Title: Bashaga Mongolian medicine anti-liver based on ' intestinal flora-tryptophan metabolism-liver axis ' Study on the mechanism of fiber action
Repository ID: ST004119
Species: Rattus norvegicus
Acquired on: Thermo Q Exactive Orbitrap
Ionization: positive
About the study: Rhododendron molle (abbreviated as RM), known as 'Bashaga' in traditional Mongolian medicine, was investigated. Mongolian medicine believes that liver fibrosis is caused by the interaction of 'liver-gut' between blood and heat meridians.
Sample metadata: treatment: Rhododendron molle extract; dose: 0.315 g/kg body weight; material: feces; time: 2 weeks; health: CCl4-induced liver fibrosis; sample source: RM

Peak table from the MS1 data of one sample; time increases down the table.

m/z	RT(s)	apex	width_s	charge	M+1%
459.345	604	6.8e5	22	-	-
303.232	604	6.7e5	11	-	-
538.519	604	4.6e5	9	-	-
482.332	604	3.3e5	17	-	-
245.226	606	2.2e6	9	-	-
424.363	606	2.1e6	13	-	-
439.320	606	1.4e6	11	-	-
429.318	606	1.1e6	9	-	-
570.421	606	1.1e6	13	1	37
413.305	606	9.8e5	9	-	-
371.294	606	5.6e5	15	-	-
437.303	606	5.3e5	13	-	-
879.575	606	4.9e5	22	2	99
483.345	606	4.2e5	24	-	-
411.287	606	4.2e5	13	-	-
616.409	606	3.2e5	28	-	-
319.284	608	1.8e6	9	-	-
419.325	608	1.7e6	11	-	-
341.266	608	1.7e6	6	-	-
322.274	608	1.7e6	6	-	-
397.343	608	1.3e6	11	-	-
415.320	608	1.2e6	13	-	-
363.310	608	1.1e6	11	-	-
385.292	608	1.0e6	11	-	-
297.240	608	9.1e5	11	-	-
380.337	608	8.4e5	11	-	-
520.384	608	6.9e5	9	-	-
335.258	608	4.6e5	15	-	-
305.247	608	3.8e5	11	-	-
705.446	608	3.2e5	15	3	89
608.721	608	2.5e5	24	-	-
720.456	608	2.3e5	13	-	-
174.957	608	2.3e5	17	-	-
421.310	610	1.7e6	11	-	-
455.313	610	1.6e6	11	-	-
526.395	610	1.5e6	11	-	-
857.562	610	6.7e5	19	2	85
417.243	610	6.5e5	26	2	56
816.012	610	5.4e5	19	2	91
674.443	610	4.4e5	19	3	130
689.118	610	4.3e5	15	3	94
660.436	610	3.5e5	22	-	-
902.090	610	3.5e5	24	-	-
319.263	610	2.9e5	9	-	-
357.278	613	2.4e6	13	1	29
663.480	613	1.6e6	11	1	37
835.548	613	1.1e6	17	2	72
471.346	613	9.6e5	11	-	-
791.522	613	8.3e5	24	2	88
813.536	613	7.6e5	24	2	86
646.744	613	6.6e5	22	3	94
771.987	613	6.4e5	22	-	-
661.420	613	5.3e5	19	3	104
838.026	613	5.1e5	24	2	87
676.096	613	4.6e5	17	-	-
981.138	613	3.9e5	15	-	-
690.770	613	3.2e5	24	3	189
882.051	613	3.0e5	24	2	107
374.225	613	2.7e5	104	-	-
200.253	613	2.1e5	41	-	-
482.369	615	2.4e6	11	-	-
245.190	615	1.1e6	9	-	-
446.326	615	1.1e6	15	-	-
326.269	615	1.0e6	11	-	-
381.315	615	8.8e5	13	-	-
219.174	615	8.4e5	11	-	-
747.497	615	7.8e5	15	1	37
463.281	615	7.5e5	22	-	-
485.324	615	7.4e5	13	-	-
307.225	615	7.2e5	13	-	-
958.622	615	7.0e5	13	2	89
308.258	615	5.6e5	11	-	-
161.132	615	5.6e5	13	-	-
313.253	615	5.5e5	9	-	-
207.175	615	5.3e5	13	-	-
749.974	615	5.3e5	24	2	67
794.000	615	5.2e5	24	2	116
201.164	615	4.9e5	9	-	-
215.179	615	4.3e5	17	-	-
860.039	615	4.2e5	22	2	135
519.367	615	3.9e5	28	-	-
631.359	615	2.5e5	35	-	-
676.764	615	2.2e5	13	-	-
441.336	617	1.5e6	13	-	-
936.609	617	8.7e5	22	2	107
423.325	617	8.5e5	19	-	-
632.069	617	8.1e5	24	3	94
769.509	617	6.9e5	24	2	99
114.017	617	6.8e5	58	-	-
539.367	617	6.6e5	17	2	56
725.484	617	6.5e5	22	-	-
939.087	617	6.0e5	19	2	83
659.768	617	5.7e5	24	3	118
175.148	617	5.5e5	17	-	-
231.174	617	5.5e5	9	-	-
284.911	617	5.2e5	58	-	-
727.961	617	4.0e5	22	-	-
147.117	617	3.6e5	17	-	-
259.206	617	3.2e5	11	-	-
961.099	617	3.1e5	17	2	76
920.052	617	3.1e5	19	-	-
398.386	617	2.5e5	22	-	-
285.279	619	2.5e6	9	-	-
113.017	619	2.4e6	52	-	-
245.226	619	1.8e6	9	-	-
110.522	619	1.2e6	19	-	-
914.596	619	1.2e6	24	2	90
132.035	619	9.8e5	58	-	-
179.143	619	8.6e5	9	-	-
443.298	619	8.4e5	6	-	-
693.380	619	8.3e5	15	-	-
630.419	619	7.8e5	15	3	92
917.073	619	7.8e5	26	2	94
517.352	619	7.6e5	13	-	-
121.023	619	6.1e5	58	-	-
772.489	619	5.5e5	17	-	-
676.429	619	5.5e5	30	-	-
112.518	619	5.4e5	24	-	-
352.321	619	5.1e5	9	-	-
193.159	619	4.8e5	9	-	-
112.520	621	1.2e6	19	-	-
427.303	621	8.7e5	9	-	-
645.093	621	7.2e5	26	3	106
617.394	621	6.8e5	24	3	93
747.998	621	5.4e5	24	-	-
374.303	621	4.9e5	13	-	-
291.232	621	4.9e5	11	-	-
703.471	621	4.1e5	24	-	-
178.991	621	3.7e5	75	-	-
393.285	621	2.8e5	47	-	-
633.721	621	2.6e5	17	3	106
394.316	623	2.5e6	11	-	-
441.300	623	2.0e6	11	-	-
457.367	623	1.8e6	11	1	34
892.582	623	1.6e6	26	2	97
191.107	623	1.4e6	13	-	-
385.346	623	1.3e6	9	-	-
895.060	623	1.3e6	26	2	75
111.519	623	1.1e6	41	-	-
425.305	623	8.9e5	11	-	-
115.964	623	6.2e5	49	-	-
615.742	623	5.5e5	26	3	86
725.985	623	5.0e5	26	-	-
830.525	623	4.6e5	24	-	-
446.264	623	4.5e5	28	2	82
852.539	623	3.8e5	17	-	-
145.981	623	3.7e5	54	-	-
182.018	623	3.5e5	77	-	-
156.991	625	2.2e6	49	-	-
367.189	625	1.4e6	9	-	-
399.271	625	1.4e6	11	-	-
809.485	625	1.1e6	21	2	75
831.498	625	1.1e6	28	2	63
479.277	625	8.7e5	9	-	-
875.524	625	8.4e5	15	2	89
397.383	625	7.3e5	45	-	-
205.122	625	7.2e5	13	-	-
897.537	625	5.7e5	17	2	103
806.034	625	4.9e5	28	-	-
850.061	625	4.5e5	28	-	-
140.985	625	3.8e5	45	-	-
705.948	625	3.4e5	22	-	-
203.971	625	2.9e5	28	-	-
345.204	625	2.7e5	26	-	-
100.012	625	2.7e5	45	-	-
415.357	628	2.4e6	9	1	29
504.377	628	1.6e6	9	-	-
112.520	628	1.1e6	17	-	-
324.289	628	9.8e5	13	-	-
165.983	628	9.6e5	45	-	-
853.511	628	8.0e5	26	2	94
602.719	628	6.8e5	30	3	82
449.371	628	6.3e5	9	-	-
340.284	628	5.4e5	15	-	-
108.518	628	5.3e5	49	-	-
588.043	628	4.0e5	15	3	121
133.033	628	3.4e5	39	-	-
395.367	628	3.4e5	39	-	-
896.564	628	3.2e5	11	-	-
619.380	628	3.2e5	19	-	-
829.021	630	2.4e6	19	2	77
183.010	630	2.3e6	56	-	-
314.305	630	2.2e6	9	-	-
870.569	630	2.2e6	28	2	86
851.033	630	1.8e6	28	2	84
355.245	630	1.4e6	6	-	-
873.047	630	1.4e6	28	2	108
120.026	630	1.3e6	58	-	-
200.227	630	1.2e6	34	-	-
350.290	630	1.1e6	9	-	-
482.395	630	1.1e6	9	-	-
411.326	630	1.1e6	13	-	-
209.013	630	1.0e6	64	-	-
158.986	630	9.3e5	49	-	-
787.472	630	8.3e5	21	-	-
554.452	630	7.2e5	9	-	-
333.263	630	5.9e5	6	-	-
130.154	630	5.6e5	34	-	-
872.074	630	5.4e5	24	-	-
153.993	630	5.0e5	37	-	-
